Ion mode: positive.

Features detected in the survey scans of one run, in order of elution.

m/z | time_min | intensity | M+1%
718.707 | 15.98 | 1.5e1 | -
574.531 | 15.99 | 3.8e1 | 55
581.580 | 15.99 | 3.0e1 | -
630.580 | 15.99 | 3.0e1 | 53
384.341 | 15.99 | 2.1e1 | -
636.645 | 16.00 | 4.3e1 | -
522.502 | 16.00 | 3.4e1 | -
565.553 | 16.00 | 3.2e1 | -
660.636 | 16.00 | 2.8e1 | -
638.645 | 16.00 | 2.8e1 | -
617.582 | 16.00 | 2.2e1 | -
523.497 | 16.00 | 1.9e1 | -
555.550 | 16.00 | 1.6e1 | -
601.547 | 16.00 | 1.4e1 | -
658.498 | 16.00 | 1.0e1 | -
628.556 | 16.01 | 3.5e1 | -
546.505 | 16.01 | 3.1e1 | -
560.525 | 16.01 | 3.0e1 | -
579.567 | 16.01 | 2.8e1 | -
142.991 | 16.01 | 2.5e1 | -
595.598 | 16.01 | 2.4e1 | -
677.661 | 16.01 | 1.3e1 | -
285.297 | 16.02 | 3.2e1 | -
182.189 | 16.02 | 2.6e1 | -
607.590 | 16.02 | 2.2e1 | -
273.165 | 16.02 | 1.6e1 | -
103.958 | 16.02 | 2.5e1 | -
561.527 | 16.02 | 2.0e1 | -
565.543 | 16.03 | 2.8e1 | -
623.623 | 16.03 | 2.5e1 | -
100.011 | 16.03 | 2.1e1 | -
672.636 | 16.03 | 2.0e1 | -
661.654 | 16.03 | 1.9e1 | -
480.456 | 16.03 | 1.4e1 | -
637.397 | 16.03 | 1.2e1 | -
720.724 | 16.03 | 1.1e1 | -
602.560 | 16.04 | 4.5e1 | -
599.410 | 16.04 | 4.3e1 | -
932.626 | 16.04 | 3.2e1 | -
662.651 | 16.04 | 2.1e1 | -
670.634 | 16.04 | 2.1e1 | -
102.128 | 16.04 | 2.0e1 | -
637.635 | 16.04 | 1.7e1 | -
558.480 | 16.04 | 1.1e1 | -
686.642 | 16.04 | 1.1e1 | -
617.419 | 16.05 | 3.2e1 | -
633.605 | 16.05 | 1.9e1 | -
284.908 | 16.05 | 1.4e1 | -
142.965 | 16.05 | 1.2e1 | -
510.506 | 16.06 | 3.2e1 | -
603.553 | 16.06 | 2.5e1 | -
509.483 | 16.06 | 1.9e1 | -
429.318 | 16.06 | 1.8e1 | -
639.648 | 16.06 | 1.7e1 | -
300.903 | 16.06 | 1.5e1 | -
101.507 | 16.06 | 1.4e1 | -
634.628 | 16.07 | 4.2e1 | -
751.522 | 16.07 | 1.6e1 | -
541.545 | 16.07 | 1.6e1 | -
217.111 | 16.07 | 1.5e1 | -
482.473 | 16.07 | 1.4e1 | -
486.509 | 16.07 | 1.1e1 | -
526.531 | 16.08 | 3.6e1 | -
620.612 | 16.08 | 4.6e1 | -
560.514 | 16.08 | 2.8e1 | -
579.566 | 16.08 | 2.8e1 | -
339.351 | 16.08 | 2.6e1 | -
384.348 | 16.08 | 2.0e1 | -
105.954 | 16.08 | 1.1e1 | -
562.524 | 16.09 | 4.4e1 | -
646.626 | 16.09 | 3.6e1 | -
588.542 | 16.09 | 3.3e1 | -
512.519 | 16.09 | 3.0e1 | -
507.286 | 16.09 | 1.3e1 | -
170.099 | 16.09 | 1.1e1 | -
243.887 | 16.10 | 2.7e1 | -
663.463 | 16.10 | 1.8e1 | -
746.571 | 16.10 | 1.2e1 | -
646.613 | 16.11 | 3.4e1 | -
567.559 | 16.11 | 2.9e1 | -
241.893 | 16.11 | 2.0e1 | -
142.998 | 16.11 | 1.6e1 | -
612.528 | 16.11 | 1.4e1 | -
660.635 | 16.12 | 2.9e1 | -
614.560 | 16.12 | 2.6e1 | -
399.305 | 16.12 | 1.9e1 | -
145.955 | 16.13 | 2.3e1 | -
564.541 | 16.13 | 4.8e1 | -
413.266 | 16.13 | 2.7e1 | -
551.529 | 16.13 | 2.3e1 | -
537.519 | 16.13 | 1.8e1 | -
410.344 | 16.13 | 1.7e1 | -
650.659 | 16.14 | 2.9e1 | -
663.455 | 16.14 | 2.6e1 | -
284.298 | 16.14 | 2.4e1 | -
676.663 | 16.14 | 2.2e1 | -
563.538 | 16.14 | 2.1e1 | -
623.617 | 16.14 | 2.1e1 | -
395.216 | 16.14 | 9.1e0 | -
538.535 | 16.15 | 4.8e1 | -
632.611 | 16.15 | 4.4e1 | -
664.658 | 16.15 | 2.4e1 | -
115.967 | 16.15 | 1.3e1 | -
548.521 | 16.16 | 3.9e1 | -
658.618 | 16.16 | 3.2e1 | -
553.560 | 16.16 | 2.3e1 | -
570.485 | 16.16 | 2.2e1 | -
542.578 | 16.16 | 2.0e1 | -
937.601 | 16.16 | 1.4e1 | -
284.911 | 16.16 | 1.3e1 | -
113.960 | 16.17 | 2.6e1 | -
591.559 | 16.17 | 2.4e1 | -
605.571 | 16.17 | 2.3e1 | -
608.606 | 16.18 | 4.6e1 | -
634.627 | 16.18 | 4.2e1 | -
241.884 | 16.18 | 2.7e1 | -
487.363 | 16.18 | 1.9e1 | -
611.626 | 16.18 | 1.8e1 | -
217.103 | 16.18 | 1.6e1 | -
484.487 | 16.18 | 1.6e1 | -
473.346 | 16.18 | 1.5e1 | -
261.122 | 16.18 | 1.1e1 | -
602.545 | 16.19 | 3.1e1 | -
574.539 | 16.19 | 2.7e1 | -
621.608 | 16.19 | 2.4e1 | -
562.523 | 16.19 | 3.8e1 | -
310.322 | 16.19 | 2.5e1 | -
583.595 | 16.19 | 1.8e1 | -
570.584 | 16.19 | 1.7e1 | -
625.661 | 16.19 | 1.5e1 | -
170.100 | 16.19 | 1.4e1 | -
149.026 | 16.19 | 9.7e0 | -
524.508 | 16.20 | 4.2e1 | -
591.567 | 16.20 | 2.6e1 | -
102.128 | 16.20 | 2.0e1 | -
523.501 | 16.20 | 1.8e1 | -
622.615 | 16.21 | 4.7e1 | -
540.550 | 16.21 | 4.0e1 | -
636.640 | 16.21 | 3.5e1 | -
401.289 | 16.21 | 3.2e1 | -
528.546 | 16.21 | 1.9e1 | -
182.193 | 16.22 | 3.2e1 | -
690.696 | 16.22 | 2.1e1 | -
618.588 | 16.23 | 4.6e1 | -
560.504 | 16.23 | 3.3e1 | -
313.238 | 16.23 | 3.0e1 | -
565.551 | 16.23 | 2.4e1 | -
520.476 | 16.23 | 2.4e1 | -
547.492 | 16.23 | 1.1e1 | -
514.534 | 16.23 | 1.1e1 | -
101.508 | 16.23 | 8.5e0 | -
337.324 | 16.24 | 4.6e1 | -
596.598 | 16.24 | 3.9e1 | -
607.599 | 16.24 | 2.1e1 | -
339.339 | 16.24 | 1.9e1 | -
541.549 | 16.24 | 1.6e1 | -
645.615 | 16.24 | 1.5e1 | -
596.609 | 16.24 | 3.9e1 | -
101.010 | 16.24 | 1.0e1 | -
676.681 | 16.25 | 2.6e1 | -
539.526 | 16.25 | 2.4e1 | -
537.512 | 16.25 | 2.3e1 | -
129.988 | 16.25 | 7.1e0 | -
143.958 | 16.26 | 3.5e1 | -
434.325 | 16.26 | 2.1e1 | -
534.497 | 16.27 | 3.2e1 | -
586.537 | 16.27 | 2.7e1 | -
649.637 | 16.27 | 2.2e1 | -
498.505 | 16.27 | 1.9e1 | -
684.637 | 16.27 | 1.4e1 | -
719.534 | 16.27 | 1.0e1 | -
582.592 | 16.28 | 4.0e1 | -
401.285 | 16.28 | 3.4e1 | -
182.190 | 16.28 | 3.2e1 | -
540.539 | 16.28 | 3.1e1 | -
579.560 | 16.28 | 2.3e1 | -
494.469 | 16.28 | 1.8e1 | -
680.692 | 16.28 | 1.5e1 | -
105.954 | 16.28 | 1.4e1 | -
399.313 | 16.29 | 2.6e1 | -
614.543 | 16.29 | 2.5e1 | -
583.583 | 16.29 | 2.2e1 | -
112.519 | 16.29 | 1.9e1 | -
576.551 | 16.30 | 3.9e1 | -
630.590 | 16.30 | 3.7e1 | -
217.108 | 16.30 | 2.4e1 | -
482.458 | 16.30 | 2.3e1 | -
521.463 | 16.30 | 1.7e1 | -
763.522 | 16.30 | 1.5e1 | -
524.515 | 16.30 | 3.7e1 | -
633.150 | 16.30 | 3.2e1 | -
413.273 | 16.30 | 3.1e1 | -
646.625 | 16.30 | 3.1e1 | -
660.631 | 16.30 | 2.7e1 | -
609.602 | 16.30 | 2.7e1 | -
563.533 | 16.30 | 2.2e1 | -
670.618 | 16.30 | 1.8e1 | -
146.983 | 16.31 | 4.5e1 | -
551.534 | 16.31 | 2.5e1 | -
663.468 | 16.31 | 2.4e1 | -
621.415 | 16.31 | 2.2e1 | -
186.975 | 16.31 | 2.0e1 | -
424.363 | 16.31 | 1.8e1 | -
335.278 | 16.31 | 1.5e1 | -
124.084 | 16.31 | 1.1e1 | -
171.146 | 16.31 | 8.4e0 | -
937.576 | 16.31 | 7.1e0 | -
590.568 | 16.32 | 4.8e1 | -
622.621 | 16.32 | 4.6e1 | -
607.588 | 16.32 | 3.5e1 | -
567.566 | 16.32 | 3.1e1 | -
579.573 | 16.32 | 2.7e1 | -
663.657 | 16.32 | 2.1e1 | -
584.606 | 16.32 | 1.7e1 | -
453.791 | 16.32 | 1.5e1 | -
484.490 | 16.32 | 1.1e1 | -
608.617 | 16.33 | 4.4e1 | -
581.584 | 16.33 | 3.5e1 | -
111.521 | 16.33 | 2.1e1 | -
539.537 | 16.33 | 1.6e1 | -
512.525 | 16.34 | 2.4e1 | -
508.485 | 16.34 | 2.3e1 | -
555.567 | 16.34 | 2.2e1 | -
484.395 | 16.34 | 2.1e1 | -
143.962 | 16.35 | 3.7e1 | -
616.580 | 16.35 | 3.5e1 | -
102.130 | 16.35 | 2.2e1 | -
415.306 | 16.35 | 2.0e1 | -
100.012 | 16.35 | 1.6e1 | -
645.617 | 16.35 | 1.4e1 | -
688.657 | 16.35 | 1.8e1 | -
561.522 | 16.35 | 1.4e1 | -
215.127 | 16.35 | 1.2e1 | -
554.558 | 16.36 | 3.8e1 | -
339.350 | 16.36 | 2.0e1 | -
692.717 | 16.36 | 1.9e1 | -
407.338 | 16.36 | 1.6e1 | -
559.494 | 16.36 | 1.1e1 | -
634.627 | 16.37 | 3.5e1 | -
648.639 | 16.37 | 3.2e1 | -
553.544 | 16.37 | 2.8e1 | -
112.088 | 16.37 | 2.1e1 | -
632.600 | 16.38 | 4.8e1 | -
676.670 | 16.38 | 2.0e1 | -
473.349 | 16.38 | 1.4e1 | -
470.483 | 16.38 | 1.4e1 | -
677.700 | 16.38 | 1.2e1 | -
582.595 | 16.39 | 4.5e1 | -
550.526 | 16.39 | 4.2e1 | 56
619.602 | 16.39 | 2.3e1 | -
217.103 | 16.39 | 2.1e1 | -
605.593 | 16.39 | 2.0e1 | -
647.632 | 16.39 | 1.8e1 | -
656.613 | 16.39 | 1.7e1 | -
495.452 | 16.39 | 1.6e1 | -
537.505 | 16.39 | 1.6e1 | -
124.088 | 16.39 | 1.3e1 | -
147.933 | 16.39 | 1.2e1 | -
604.572 | 16.40 | 4.8e1 | -
524.505 | 16.40 | 4.7e1 | -
182.191 | 16.40 | 3.8e1 | -
624.644 | 16.40 | 3.4e1 | -
595.588 | 16.40 | 3.1e1 | -
649.642 | 16.40 | 1.5e1 | -
453.411 | 16.40 | 9.6e0 | -
596.601 | 16.41 | 3.9e1 | 44
662.656 | 16.41 | 2.6e1 | -
603.552 | 16.41 | 2.2e1 | -
558.492 | 16.41 | 1.8e1 | -
665.660 | 16.41 | 1.4e1 | -
607.597 | 16.41 | 2.5e1 | -
407.323 | 16.41 | 1.6e1 | -
129.995 | 16.41 | 8.1e0 | -
139.989 | 16.42 | 4.8e1 | -
184.989 | 16.42 | 3.7e1 | -
579.570 | 16.42 | 3.0e1 | -
549.507 | 16.42 | 1.4e1 | -
143.964 | 16.43 | 3.8e1 | -
676.684 | 16.43 | 2.1e1 | -
498.389 | 16.43 | 1.4e1 | -
689.680 | 16.43 | 1.2e1 | -
512.511 | 16.44 | 2.2e1 | -
542.437 | 16.44 | 1.7e1 | -
484.374 | 16.44 | 1.5e1 | -
113.965 | 16.44 | 1.1e1 | -
103.957 | 16.45 | 3.4e1 | -
100.510 | 16.45 | 3.3e1 | -
638.646 | 16.45 | 3.0e1 | -
837.582 | 16.45 | 2.5e1 | -
494.467 | 16.45 | 2.3e1 | -
415.298 | 16.45 | 1.7e1 | -
484.487 | 16.45 | 1.6e1 | -
557.454 | 16.45 | 1.5e1 | -
608.613 | 16.46 | 4.5e1 | 54
568.576 | 16.46 | 4.1e1 | 42
594.591 | 16.46 | 4.8e1 | -
143.961 | 16.46 | 4.3e1 | -
604.580 | 16.46 | 3.5e1 | -
313.236 | 16.46 | 2.9e1 | -
526.531 | 16.46 | 2.9e1 | -
539.526 | 16.46 | 2.3e1 | -
489.342 | 16.46 | 2.2e1 | -
532.476 | 16.46 | 1.9e1 | -
492.460 | 16.46 | 1.6e1 | -
385.292 | 16.47 | 3.0e1 | -
217.107 | 16.47 | 2.4e1 | -
795.537 | 16.47 | 1.5e1 | -
339.337 | 16.47 | 1.4e1 | -
691.670 | 16.47 | 1.1e1 | -
689.502 | 16.47 | 1.1e1 | -
406.333 | 16.48 | 4.7e1 | -
622.622 | 16.48 | 4.1e1 | -
646.625 | 16.48 | 3.7e1 | -
684.642 | 16.48 | 2.0e1 | -
424.376 | 16.48 | 1.1e1 | -
578.566 | 16.49 | 4.3e1 | -
357.267 | 16.49 | 3.8e1 | -
550.536 | 16.49 | 3.4e1 | -
536.510 | 16.49 | 3.2e1 | -
593.589 | 16.49 | 2.7e1 | -
140.999 | 16.49 | 1.9e1 | -
391.284 | 16.49 | 1.9e1 | -
788.598 | 16.49 | 1.8e1 | -
675.658 | 16.49 | 1.3e1 | -
540.545 | 16.50 | 3.1e1 | -
547.499 | 16.50 | 1.7e1 | -
171.148 | 16.50 | 1.2e1 | -
566.563 | 16.51 | 4.7e1 | -
621.612 | 16.51 | 2.2e1 | -
744.571 | 16.51 | 2.1e1 | -
170.097 | 16.51 | 1.6e1 | -
536.518 | 16.51 | 3.4e1 | -
524.515 | 16.51 | 3.1e1 | -
186.979 | 16.51 | 2.1e1 | -
265.964 | 16.51 | 9.1e0 | -
406.332 | 16.52 | 4.4e1 | -
146.983 | 16.52 | 4.3e1 | -
660.630 | 16.52 | 2.6e1 | -
686.635 | 16.52 | 2.3e1 | -
556.577 | 16.52 | 1.8e1 | -
564.540 | 16.53 | 4.0e1 | -
413.274 | 16.53 | 3.1e1 | -
565.553 | 16.53 | 2.9e1 | -
522.505 | 16.53 | 2.8e1 | -
595.607 | 16.53 | 2.6e1 | -
593.575 | 16.53 | 2.6e1 | -
112.084 | 16.53 | 1.7e1 | -
730.712 | 16.53 | 1.1e1 | -
700.551 | 16.54 | 2.2e1 | -
509.491 | 16.54 | 1.1e1 | -
616.579 | 16.55 | 2.7e1 | -
371.277 | 16.55 | 2.6e1 | -
619.591 | 16.55 | 2.4e1 | -
688.661 | 16.55 | 2.1e1 | -
577.552 | 16.55 | 2.0e1 | -
597.612 | 16.55 | 1.8e1 | -
559.493 | 16.55 | 1.2e1 | -
662.651 | 16.56 | 2.7e1 | -
528.423 | 16.56 | 1.9e1 | -
100.506 | 16.56 | 1.3e1 | -
534.499 | 16.57 | 2.9e1 | -
690.678 | 16.57 | 2.5e1 | -
339.351 | 16.57 | 2.1e1 | -
136.022 | 16.57 | 1.7e1 | -
569.574 | 16.57 | 1.7e1 | -
709.465 | 16.57 | 1.4e1 | -
575.407 | 16.57 | 1.4e1 | -
744.751 | 16.57 | 6.1e0 | -
524.507 | 16.57 | 3.0e1 | -
574.530 | 16.57 | 2.9e1 | -
324.318 | 16.57 | 1.4e1 | -
149.936 | 16.57 | 1.0e1 | -
580.567 | 16.58 | 4.7e1 | -
576.545 | 16.58 | 4.0e1 | -
661.478 | 16.58 | 2.4e1 | -
617.577 | 16.58 | 2.2e1 | -
611.618 | 16.58 | 1.8e1 | -
459.334 | 16.58 | 1.4e1 | -
261.136 | 16.58 | 1.3e1 | -
595.578 | 16.59 | 2.6e1 | -
628.571 | 16.59 | 2.0e1 | -
708.495 | 16.59 | 1.4e1 | -
691.499 | 16.59 | 1.4e1 | -
336.315 | 16.59 | 1.2e1 | -
688.515 | 16.59 | 9.4e0 | -
564.548 | 16.60 | 4.0e1 | -
562.519 | 16.60 | 3.8e1 | -
536.507 | 16.60 | 3.0e1 | -
624.624 | 16.60 | 2.9e1 | -
551.541 | 16.60 | 2.5e1 | -
527.541 | 16.60 | 1.2e1 | -
401.285 | 16.61 | 3.5e1 | -
563.532 | 16.61 | 1.8e1 | -
721.496 | 16.61 | 1.4e1 | -
149.022 | 16.61 | 1.3e1 | -
105.952 | 16.61 | 1.1e1 | -
928.222 | 16.61 | 7.1e0 | -
646.621 | 16.62 | 3.1e1 | -
535.490 | 16.62 | 2.1e1 | -
526.536 | 16.62 | 3.1e1 | -
